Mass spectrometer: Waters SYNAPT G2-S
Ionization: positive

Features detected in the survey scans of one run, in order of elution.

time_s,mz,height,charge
490,295.100,3.9e2,-
490,334.143,6.5e2,-
491,150.098,4.8e2,-
491,194.958,4.2e2,-
491,237.032,6.4e2,-
491,218.991,5.8e2,-
491,161.036,4.6e2,-
491,117.991,4.2e2,-
492,336.969,5.3e2,-
492,411.066,4.9e2,-
492,360.323,4.8e2,-
492,284.300,4.6e2,-
493,233.060,5.1e2,-
493,111.082,4.4e2,-
493,147.033,6.2e2,-
493,178.042,4.2e2,-
494,340.152,5.0e2,-
495,364.149,5.9e2,-
497,313.003,4.6e2,-
497,348.141,4.9e2,-
497,284.301,3.8e2,-
497,377.178,3.8e2,-
498,333.296,6.1e2,-
498,117.991,4.6e2,-
498,240.206,4.4e2,-
498,363.167,3.9e2,-
498,381.096,5.9e2,-
498,442.126,4.1e2,1
500,156.948,5.4e2,-
500,354.132,4.0e2,-
501,511.031,3.9e2,-
501,132.006,6.5e2,-
502,317.053,4.8e2,-
502,219.065,6.1e2,-
502,281.123,5.6e2,-
502,217.028,4.3e2,-
502,388.102,4.0e2,-
502,194.958,3.9e2,-
503,435.027,6.0e2,-
503,418.020,4.9e2,-
503,284.301,4.8e2,-
503,365.179,4.7e2,-
504,550.564,5.2e2,-
505,337.066,4.0e2,-
506,169.128,5.1e2,-
506,79.048,4.5e2,-
507,318.958,4.2e2,-
507,317.049,3.9e2,-
507,237.040,5.4e2,-
508,419.016,4.6e2,-
508,238.001,4.0e2,-
508,81.064,6.5e2,-
508,233.060,5.3e2,-
508,377.181,4.3e2,-
508,313.004,4.6e2,-
508,240.204,4.1e2,-
508,364.146,4.2e2,-
511,298.146,7.1e2,-
511,354.130,4.8e2,1
511,131.040,3.9e2,-
512,350.076,6.9e2,-
512,192.057,5.9e2,-
512,333.297,5.6e2,-
512,250.052,4.5e2,-
512,435.027,4.0e2,-
513,269.087,5.2e2,-
513,334.142,6.4e2,-
513,337.069,3.9e2,-
513,111.082,5.2e2,-
513,136.994,4.7e2,-
514,418.021,5.6e2,-
515,550.564,4.6e2,-
516,161.046,6.2e2,-
516,79.048,5.4e2,-
516,237.034,7.7e2,-
516,360.323,4.0e2,-
517,147.033,5.3e2,-
517,442.129,3.8e2,-
517,240.207,5.2e2,-
517,347.142,5.8e2,-
517,295.100,5.3e2,-
517,194.958,5.1e2,-
518,92.993,4.9e2,-
518,365.177,4.3e2,-
518,511.031,4.6e2,-
518,363.165,7.0e2,1
518,418.020,4.7e2,-
518,263.030,4.3e2,-
518,117.990,4.2e2,-
518,411.064,4.7e2,-
518,132.005,4.4e2,-
520,298.150,5.1e2,-
520,321.131,3.9e2,-
520,350.080,4.6e2,-
520,136.001,6.6e2,-
520,284.300,5.2e2,-
521,354.133,4.9e2,-
521,337.064,6.8e2,-
521,365.180,4.8e2,-
521,442.125,4.8e2,-
524,337.056,7.4e2,-
524,389.177,5.1e2,-
524,382.159,4.1e2,-
525,263.032,4.1e2,-
526,136.995,6.0e2,-
526,364.145,5.1e2,-
526,237.037,5.3e2,-
526,264.078,4.2e2,-
526,62.986,4.0e2,-
527,240.207,4.1e2,-
527,182.172,5.1e2,-
527,442.126,4.3e2,-
527,107.007,5.5e2,-
528,150.098,4.3e2,-
528,132.003,4.0e2,-
528,332.128,4.0e2,-
528,511.031,3.8e2,-
528,111.082,5.7e2,-
528,360.321,4.3e2,-
530,178.040,3.9e2,-
530,318.958,5.4e2,-
530,295.099,4.4e2,-
530,350.073,4.4e2,-
530,364.143,4.2e2,-
530,131.040,3.9e2,-
531,364.150,7.8e2,-
531,237.033,7.4e2,-
531,81.064,7.1e2,-
531,132.005,6.0e2,-
531,251.009,4.7e2,-
531,435.025,3.8e2,-
532,381.095,4.7e2,1
533,350.077,5.3e2,-
533,442.127,4.5e2,-
533,363.164,5.6e2,1
533,377.179,5.0e2,-
533,169.128,4.3e2,-
533,388.101,5.0e2,1
533,367.196,4.0e2,-
533,87.085,3.9e2,-
533,338.137,5.6e2,-
533,389.178,5.5e2,-
533,147.033,5.2e2,-
533,251.010,3.8e2,-
534,281.125,5.3e2,-
534,136.002,4.5e2,-
534,435.028,4.9e2,-
535,136.994,5.3e2,-
536,237.999,3.9e2,-
538,336.968,6.2e2,-
538,280.092,3.8e2,-
538,237.039,4.3e2,-
539,511.029,4.6e2,-
539,263.035,3.9e2,-
540,214.068,5.0e2,-
540,298.119,3.9e2,-
540,263.030,5.3e2,-
540,384.221,3.8e2,-
540,219.066,4.8e2,-
540,435.027,3.9e2,-
541,100.997,5.2e2,-
541,237.034,6.8e2,-
541,214.181,5.6e2,-
541,363.165,6.9e2,-
542,407.187,3.9e2,-
542,238.996,3.9e2,-
543,388.101,5.0e2,-
543,411.064,3.9e2,-
543,194.958,6.0e2,-
543,418.020,4.8e2,-
543,350.079,4.2e2,-
543,173.046,4.2e2,-
544,341.183,6.7e2,-
544,381.172,4.7e2,-
544,269.088,7.1e2,-
544,350.075,6.8e2,-
544,79.048,5.1e2,-
546,230.081,5.4e2,-
546,284.300,3.8e2,-
546,354.129,6.0e2,-
546,111.081,4.4e2,-
546,147.033,6.1e2,-
546,219.064,4.8e2,-
546,169.127,3.8e2,-
547,136.995,5.3e2,-
547,296.028,4.4e2,-
547,218.991,6.4e2,-
547,347.143,5.2e2,-
547,419.019,3.9e2,-
547,367.195,3.8e2,-
547,62.986,5.0e2,-
547,132.004,5.0e2,-
547,257.217,4.3e2,-
548,366.162,4.2e2,-
548,365.180,7.0e2,-
548,233.059,5.6e2,-
548,192.054,4.7e2,-
548,117.990,4.3e2,-
548,97.002,3.9e2,-
548,178.040,3.8e2,-
